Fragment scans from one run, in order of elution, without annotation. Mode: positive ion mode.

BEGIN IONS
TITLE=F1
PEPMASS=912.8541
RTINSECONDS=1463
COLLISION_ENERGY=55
63.825 664
74.199 619
80.465 703
117.206 925
168.999 999
175.065 863
372.491 778
839.929 932
END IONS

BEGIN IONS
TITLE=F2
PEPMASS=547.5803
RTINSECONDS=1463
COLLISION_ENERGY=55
93.130 878
114.873 793
287.107 980
515.584 999
END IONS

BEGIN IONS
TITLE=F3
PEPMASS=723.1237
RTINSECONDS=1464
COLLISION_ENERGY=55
83.981 787
160.972 864
253.042 858
270.061 831
332.689 865
333.173 825
521.356 999
END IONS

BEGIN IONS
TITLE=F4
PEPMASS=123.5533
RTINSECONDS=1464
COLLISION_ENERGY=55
54.694 951
56.646 894
58.812 968
60.864 924
63.260 968
66.415 984
70.713 969
109.182 999
END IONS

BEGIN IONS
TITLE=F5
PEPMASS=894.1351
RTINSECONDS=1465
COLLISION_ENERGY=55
186.868 999
213.140 946
239.124 927
391.402 837
557.320 892
705.552 914
792.750 972
888.811 934
END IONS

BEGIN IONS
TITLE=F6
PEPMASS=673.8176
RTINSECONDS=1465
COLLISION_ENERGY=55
55.943 684
80.051 728
91.991 749
140.846 950
344.309 912
357.119 942
497.271 999
552.636 877
END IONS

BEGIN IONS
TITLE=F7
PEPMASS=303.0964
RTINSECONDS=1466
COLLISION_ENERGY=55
54.945 878
55.521 775
60.118 821
63.600 913
79.796 913
93.809 895
102.801 999
133.356 965
280.477 957
END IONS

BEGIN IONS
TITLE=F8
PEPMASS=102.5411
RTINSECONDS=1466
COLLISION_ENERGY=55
50.591 797
53.284 805
62.099 999
80.222 972
80.517 933
97.868 961
END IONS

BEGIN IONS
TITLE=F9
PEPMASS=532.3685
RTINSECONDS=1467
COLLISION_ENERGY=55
61.022 817
127.985 777
228.886 955
269.304 999
284.276 907
294.260 811
END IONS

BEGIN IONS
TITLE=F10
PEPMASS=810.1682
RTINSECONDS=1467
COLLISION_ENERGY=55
72.933 753
305.230 780
306.066 812
584.053 927
762.044 999
END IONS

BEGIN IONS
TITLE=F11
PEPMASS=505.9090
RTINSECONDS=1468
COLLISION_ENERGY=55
51.301 759
56.034 824
71.523 853
118.653 908
174.628 999
END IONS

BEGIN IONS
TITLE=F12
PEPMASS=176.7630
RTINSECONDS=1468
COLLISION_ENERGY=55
59.984 756
63.426 726
79.370 883
99.507 876
108.126 924
156.224 999
END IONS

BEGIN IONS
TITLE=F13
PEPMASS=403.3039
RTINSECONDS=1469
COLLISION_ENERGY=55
64.960 817
87.048 819
254.046 982
331.379 999
END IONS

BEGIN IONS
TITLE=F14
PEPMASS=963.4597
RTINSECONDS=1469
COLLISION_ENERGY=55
133.946 757
362.301 860
502.248 999
621.554 943
END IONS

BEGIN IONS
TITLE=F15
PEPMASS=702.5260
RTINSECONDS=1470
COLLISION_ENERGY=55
99.879 945
209.955 962
349.348 975
472.745 999
END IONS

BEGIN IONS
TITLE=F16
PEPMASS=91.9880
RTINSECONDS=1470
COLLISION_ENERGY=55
50.050 920
51.769 900
54.554 999
63.423 833
77.447 882
END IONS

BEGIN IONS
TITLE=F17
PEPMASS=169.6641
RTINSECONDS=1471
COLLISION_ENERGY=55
68.700 999
80.109 982
END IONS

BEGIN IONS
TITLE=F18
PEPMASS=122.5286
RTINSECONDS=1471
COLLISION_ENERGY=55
55.311 750
63.468 870
71.520 764
78.342 999
79.794 946
87.585 964
END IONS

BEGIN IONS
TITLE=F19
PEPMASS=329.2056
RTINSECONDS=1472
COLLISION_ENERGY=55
75.901 833
109.045 891
209.196 999
282.227 991
END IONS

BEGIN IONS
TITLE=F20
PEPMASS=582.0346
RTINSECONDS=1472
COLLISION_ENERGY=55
77.006 829
142.059 961
147.865 996
391.823 999
END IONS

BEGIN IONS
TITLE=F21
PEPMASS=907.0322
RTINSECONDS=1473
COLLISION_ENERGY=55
97.072 826
121.105 879
151.938 988
221.747 897
365.315 780
380.768 999
464.512 933
834.962 951
END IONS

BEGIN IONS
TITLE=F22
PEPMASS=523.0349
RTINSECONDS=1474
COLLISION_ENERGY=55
65.050 748
224.025 936
247.292 994
501.915 999
END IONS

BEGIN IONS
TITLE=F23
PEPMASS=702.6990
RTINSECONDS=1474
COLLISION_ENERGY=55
54.050 620
57.899 824
64.042 702
73.952 796
125.964 716
197.915 767
359.032 826
424.414 876
427.811 910
527.870 949
566.296 999
END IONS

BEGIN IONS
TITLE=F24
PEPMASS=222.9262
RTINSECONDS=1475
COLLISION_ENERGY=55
53.427 720
53.713 803
55.412 780
58.874 864
81.609 999
130.742 975
131.961 939
END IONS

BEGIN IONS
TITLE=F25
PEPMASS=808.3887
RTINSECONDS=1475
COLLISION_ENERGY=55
68.825 688
71.254 840
305.254 854
362.321 889
391.624 981
518.501 999
END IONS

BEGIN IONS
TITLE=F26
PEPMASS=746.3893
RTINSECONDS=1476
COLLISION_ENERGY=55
55.002 874
69.045 849
142.952 985
412.857 999
END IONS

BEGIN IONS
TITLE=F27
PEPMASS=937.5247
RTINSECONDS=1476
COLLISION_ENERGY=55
69.200 999
88.529 898
114.196 938
197.788 902
END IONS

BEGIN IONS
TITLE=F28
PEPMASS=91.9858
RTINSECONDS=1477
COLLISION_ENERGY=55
55.775 844
90.297 999
END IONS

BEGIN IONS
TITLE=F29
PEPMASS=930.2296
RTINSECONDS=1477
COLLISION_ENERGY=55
65.024 750
81.042 813
163.970 924
435.664 938
818.554 999
END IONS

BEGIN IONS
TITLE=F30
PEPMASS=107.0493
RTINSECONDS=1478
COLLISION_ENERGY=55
77.549 830
82.836 999
83.850 778
91.985 903
END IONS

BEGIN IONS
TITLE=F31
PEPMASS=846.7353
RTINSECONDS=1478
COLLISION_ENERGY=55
73.013 617
379.855 997
426.513 846
722.223 999
END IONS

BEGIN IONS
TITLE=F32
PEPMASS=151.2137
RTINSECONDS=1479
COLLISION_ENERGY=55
64.353 941
87.583 999
END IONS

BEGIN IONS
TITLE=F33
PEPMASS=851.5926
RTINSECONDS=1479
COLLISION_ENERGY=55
100.049 792
152.907 713
232.884 967
662.361 893
757.018 999
END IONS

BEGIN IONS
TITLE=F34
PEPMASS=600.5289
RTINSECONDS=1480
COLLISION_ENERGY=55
74.910 839
95.107 762
200.059 999
308.714 805
382.346 889
END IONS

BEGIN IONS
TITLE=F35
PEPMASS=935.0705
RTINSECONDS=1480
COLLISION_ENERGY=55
103.539 825
107.364 842
120.895 989
252.424 876
770.730 990
837.725 999
END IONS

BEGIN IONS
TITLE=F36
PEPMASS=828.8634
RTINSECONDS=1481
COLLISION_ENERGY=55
73.087 803
109.671 824
120.471 876
151.000 999
171.315 958
201.247 900
END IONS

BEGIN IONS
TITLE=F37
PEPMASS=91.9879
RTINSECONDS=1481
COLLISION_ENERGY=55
56.437 906
59.695 899
72.842 983
73.450 999
END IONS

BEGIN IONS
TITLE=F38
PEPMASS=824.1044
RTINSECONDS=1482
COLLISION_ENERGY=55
88.049 823
95.116 733
136.987 786
259.862 861
395.651 899
482.114 833
494.220 895
509.333 999
END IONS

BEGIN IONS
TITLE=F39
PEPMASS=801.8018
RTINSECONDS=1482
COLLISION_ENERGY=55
114.049 865
121.088 894
208.067 925
292.216 954
301.279 973
332.314 999
483.373 871
663.612 924
END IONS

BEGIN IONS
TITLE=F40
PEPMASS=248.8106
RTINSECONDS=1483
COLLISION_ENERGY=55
67.934 955
83.097 999
98.989 899
119.868 954
END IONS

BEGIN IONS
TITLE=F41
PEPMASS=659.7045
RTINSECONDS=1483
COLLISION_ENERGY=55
53.654 704
56.903 674
82.722 724
146.460 894
161.612 817
178.270 891
214.497 842
314.096 811
325.451 999
358.453 821
525.062 898
END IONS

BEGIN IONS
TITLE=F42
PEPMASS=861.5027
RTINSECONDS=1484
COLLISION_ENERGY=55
104.080 747
452.231 999
565.393 942
847.164 949
END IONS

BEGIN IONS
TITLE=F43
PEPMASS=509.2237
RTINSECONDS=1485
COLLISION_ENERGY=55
169.923 999
260.232 928
288.174 856
365.381 921
472.885 984
END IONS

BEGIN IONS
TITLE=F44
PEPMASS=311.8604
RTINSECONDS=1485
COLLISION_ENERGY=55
55.506 816
57.291 839
62.028 767
68.502 901
115.268 914
138.349 887
166.048 950
212.993 999
END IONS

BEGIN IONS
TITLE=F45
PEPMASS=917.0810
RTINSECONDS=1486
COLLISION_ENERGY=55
85.927 870
209.922 955
279.083 986
291.013 965
414.381 999
503.087 983
END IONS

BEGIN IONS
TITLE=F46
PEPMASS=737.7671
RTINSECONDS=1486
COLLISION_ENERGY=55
53.261 572
74.186 802
182.765 797
185.186 999
297.175 789
END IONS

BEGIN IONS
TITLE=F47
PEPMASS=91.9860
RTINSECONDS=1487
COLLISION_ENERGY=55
61.314 999
63.116 848
75.512 925
END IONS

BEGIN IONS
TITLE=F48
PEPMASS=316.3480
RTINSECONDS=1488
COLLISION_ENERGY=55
53.937 752
57.919 831
69.886 798
75.944 888
76.088 809
180.899 939
286.172 928
302.736 999
END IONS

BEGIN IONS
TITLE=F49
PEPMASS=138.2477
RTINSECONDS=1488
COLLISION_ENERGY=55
53.618 698
54.710 796
55.223 771
58.793 833
59.206 753
62.707 791
63.432 755
82.087 999
83.548 870
94.857 876
103.524 953
END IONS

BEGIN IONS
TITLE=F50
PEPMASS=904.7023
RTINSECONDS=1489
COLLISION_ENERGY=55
130.828 681
207.120 816
292.882 849
344.925 812
856.632 999
END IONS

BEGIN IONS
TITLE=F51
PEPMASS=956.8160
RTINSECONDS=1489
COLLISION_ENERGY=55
120.037 926
140.855 999
154.813 785
224.889 990
551.038 964
END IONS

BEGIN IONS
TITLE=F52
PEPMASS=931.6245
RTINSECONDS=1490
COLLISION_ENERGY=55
112.883 701
120.087 813
189.106 828
250.769 999
267.168 827
288.254 800
737.794 890
END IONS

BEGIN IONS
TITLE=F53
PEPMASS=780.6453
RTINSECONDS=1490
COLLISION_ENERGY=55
83.973 908
84.930 719
342.875 844
711.883 999
747.209 935
END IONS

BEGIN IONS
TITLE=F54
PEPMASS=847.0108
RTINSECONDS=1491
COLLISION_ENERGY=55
165.203 665
227.156 690
414.878 999
465.555 719
537.286 851
719.673 747
END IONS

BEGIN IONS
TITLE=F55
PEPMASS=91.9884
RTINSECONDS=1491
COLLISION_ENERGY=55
52.779 777
76.217 988
77.369 999
END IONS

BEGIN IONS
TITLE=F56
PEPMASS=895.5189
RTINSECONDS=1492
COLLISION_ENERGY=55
211.157 743
211.858 999
257.983 738
316.972 938
353.238 725
473.448 750
546.994 768
END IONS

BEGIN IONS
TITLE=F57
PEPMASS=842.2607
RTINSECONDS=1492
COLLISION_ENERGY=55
66.926 703
68.017 709
124.921 779
135.136 861
163.955 724
465.531 999
END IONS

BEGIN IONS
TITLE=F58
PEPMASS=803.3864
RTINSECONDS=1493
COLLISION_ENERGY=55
58.407 878
64.822 859
81.584 916
232.985 999
235.730 995
END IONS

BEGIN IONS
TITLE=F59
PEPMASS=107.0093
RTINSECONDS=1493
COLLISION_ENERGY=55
57.387 918
73.146 904
91.793 999
END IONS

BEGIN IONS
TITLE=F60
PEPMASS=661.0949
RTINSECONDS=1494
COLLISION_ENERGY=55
53.440 717
57.285 778
61.724 810
63.869 718
76.212 786
79.536 771
81.941 815
90.786 809
96.777 815
123.796 805
347.601 999
567.941 953
END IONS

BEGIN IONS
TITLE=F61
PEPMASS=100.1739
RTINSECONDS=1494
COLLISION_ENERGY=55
57.686 825
59.879 860
67.718 999
72.759 833
END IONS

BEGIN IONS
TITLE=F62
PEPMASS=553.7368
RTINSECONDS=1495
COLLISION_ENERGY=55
82.057 708
229.750 999
293.864 980
372.403 902
END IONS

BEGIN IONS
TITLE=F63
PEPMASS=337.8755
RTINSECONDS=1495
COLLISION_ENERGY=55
55.005 797
65.011 774
73.011 894
262.205 896
270.288 948
306.070 999
END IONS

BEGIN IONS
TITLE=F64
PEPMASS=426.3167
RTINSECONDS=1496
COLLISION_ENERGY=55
60.973 938
148.877 860
186.920 920
242.198 999
END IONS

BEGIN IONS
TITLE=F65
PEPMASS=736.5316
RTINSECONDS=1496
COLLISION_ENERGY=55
61.079 891
68.162 850
74.231 833
86.723 858
91.729 912
94.696 755
179.396 856
193.925 879
332.239 999
END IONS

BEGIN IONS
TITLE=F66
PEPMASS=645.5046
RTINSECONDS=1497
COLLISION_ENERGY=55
170.789 813
179.012 999
217.195 718
349.869 728
547.921 877
END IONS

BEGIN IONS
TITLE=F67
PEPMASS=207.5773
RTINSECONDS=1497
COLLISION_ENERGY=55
53.102 686
53.464 651
61.842 744
70.619 748
84.060 889
143.085 999
END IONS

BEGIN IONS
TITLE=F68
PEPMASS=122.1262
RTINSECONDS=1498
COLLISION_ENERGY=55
50.950 734
58.916 759
58.920 815
62.117 788
62.175 999
68.687 924
END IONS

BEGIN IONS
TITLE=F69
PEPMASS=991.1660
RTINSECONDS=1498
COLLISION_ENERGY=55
92.984 818
101.024 719
103.045 698
104.119 791
128.065 811
142.114 689
213.145 867
290.016 848
381.125 987
637.738 911
654.872 882
866.200 999
END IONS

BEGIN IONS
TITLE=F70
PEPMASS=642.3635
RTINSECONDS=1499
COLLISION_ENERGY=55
57.084 627
108.033 943
464.860 999
470.095 835
END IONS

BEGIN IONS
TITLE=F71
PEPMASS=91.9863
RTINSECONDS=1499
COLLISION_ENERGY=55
56.490 890
56.744 841
58.816 771
62.296 761
62.908 923
71.646 910
74.183 805
74.316 931
87.426 999
END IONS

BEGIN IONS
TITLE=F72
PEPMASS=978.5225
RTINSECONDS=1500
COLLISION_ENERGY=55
67.902 690
287.959 933
307.004 914
461.027 884
631.705 999
953.691 860
962.093 813
END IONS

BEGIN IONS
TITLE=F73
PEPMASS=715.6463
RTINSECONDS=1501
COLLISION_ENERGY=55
70.974 853
175.142 999
280.045 911
282.015 856
296.779 857
316.014 877
326.349 881
450.760 803
475.240 816
482.790 947
576.395 989
END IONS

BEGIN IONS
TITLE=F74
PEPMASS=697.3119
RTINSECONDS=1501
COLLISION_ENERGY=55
52.048 653
63.914 672
272.288 985
349.170 972
421.979 999
END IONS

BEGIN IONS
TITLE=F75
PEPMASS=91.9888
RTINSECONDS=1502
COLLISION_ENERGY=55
52.427 903
54.265 723
59.880 851
72.412 963
74.413 950
85.717 999
END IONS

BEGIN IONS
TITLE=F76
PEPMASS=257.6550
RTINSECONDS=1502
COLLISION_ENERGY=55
59.892 758
61.990 862
65.768 920
71.145 999
157.382 947
END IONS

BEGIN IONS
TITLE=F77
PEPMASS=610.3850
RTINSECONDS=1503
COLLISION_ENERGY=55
50.902 700
169.925 845
181.865 961
317.963 999
499.831 860
END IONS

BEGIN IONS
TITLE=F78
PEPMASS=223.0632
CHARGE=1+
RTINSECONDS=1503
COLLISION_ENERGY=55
75.101 999
76.462 642
82.786 898
87.373 718
93.519 816
105.257 761
197.820 831
END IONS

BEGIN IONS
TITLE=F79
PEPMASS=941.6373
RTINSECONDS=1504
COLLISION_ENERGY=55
109.123 956
209.897 891
219.148 931
308.006 999
END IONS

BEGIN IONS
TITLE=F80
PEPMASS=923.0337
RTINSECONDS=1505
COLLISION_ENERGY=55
76.913 769
325.995 836
438.753 833
469.027 999
734.204 981
END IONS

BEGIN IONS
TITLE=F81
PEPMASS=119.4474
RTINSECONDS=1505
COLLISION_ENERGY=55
55.906 793
75.948 939
79.009 875
86.048 999
110.107 912
END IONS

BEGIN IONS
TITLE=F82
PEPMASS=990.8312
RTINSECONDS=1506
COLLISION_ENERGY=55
78.083 554
274.722 662
424.067 746
696.375 888
897.907 999
END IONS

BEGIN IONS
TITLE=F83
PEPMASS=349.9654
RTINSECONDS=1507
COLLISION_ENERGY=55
50.989 652
58.207 740
62.563 837
63.989 792
69.792 831
86.531 895
90.551 756
113.710 999
117.802 917
140.474 770
END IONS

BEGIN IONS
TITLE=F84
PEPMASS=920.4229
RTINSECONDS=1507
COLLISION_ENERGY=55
91.022 832
182.873 845
345.791 908
438.906 896
480.386 910
600.871 982
750.934 999
END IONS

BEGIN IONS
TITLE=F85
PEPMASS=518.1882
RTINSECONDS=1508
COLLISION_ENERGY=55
69.926 861
81.939 806
89.952 829
110.107 799
326.206 954
512.961 999
END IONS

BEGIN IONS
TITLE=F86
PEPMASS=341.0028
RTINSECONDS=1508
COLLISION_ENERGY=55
61.909 876
65.950 933
88.940 852
110.115 902
177.177 944
326.280 999
END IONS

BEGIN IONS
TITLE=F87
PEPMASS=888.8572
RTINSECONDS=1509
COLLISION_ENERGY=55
104.950 805
112.858 800
159.888 829
228.798 822
452.664 999
END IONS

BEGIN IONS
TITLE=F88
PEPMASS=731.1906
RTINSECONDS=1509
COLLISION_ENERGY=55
55.912 863
69.994 859
70.076 833
164.896 914
222.070 888
266.934 999
500.146 901
END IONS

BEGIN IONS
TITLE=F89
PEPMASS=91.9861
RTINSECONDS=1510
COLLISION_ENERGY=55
50.085 907
52.865 916
60.104 907
64.663 857
64.888 845
71.318 803
74.858 999
77.955 839
END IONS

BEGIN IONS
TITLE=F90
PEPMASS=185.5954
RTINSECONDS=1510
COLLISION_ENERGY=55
61.700 815
62.138 835
67.145 896
129.161 918
133.485 885
178.240 999
END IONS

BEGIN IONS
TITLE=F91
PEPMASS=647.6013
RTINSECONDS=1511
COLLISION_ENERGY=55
52.260 879
53.490 795
94.080 793
99.840 868
121.698 902
130.217 846
134.413 957
145.574 866
199.538 973
404.481 999
519.039 996
END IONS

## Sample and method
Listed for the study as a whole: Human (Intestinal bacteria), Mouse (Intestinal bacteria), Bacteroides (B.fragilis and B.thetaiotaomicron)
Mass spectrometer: Thermo Q-Exactive HF
Study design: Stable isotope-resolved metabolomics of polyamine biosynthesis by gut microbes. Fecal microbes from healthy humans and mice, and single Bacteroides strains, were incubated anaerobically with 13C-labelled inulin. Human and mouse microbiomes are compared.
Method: Fmoc-derivatization-LC-HRMS
Treatment: 13C-labelled inulin tracer
Time: 24 h
Material: microbial cells
Study: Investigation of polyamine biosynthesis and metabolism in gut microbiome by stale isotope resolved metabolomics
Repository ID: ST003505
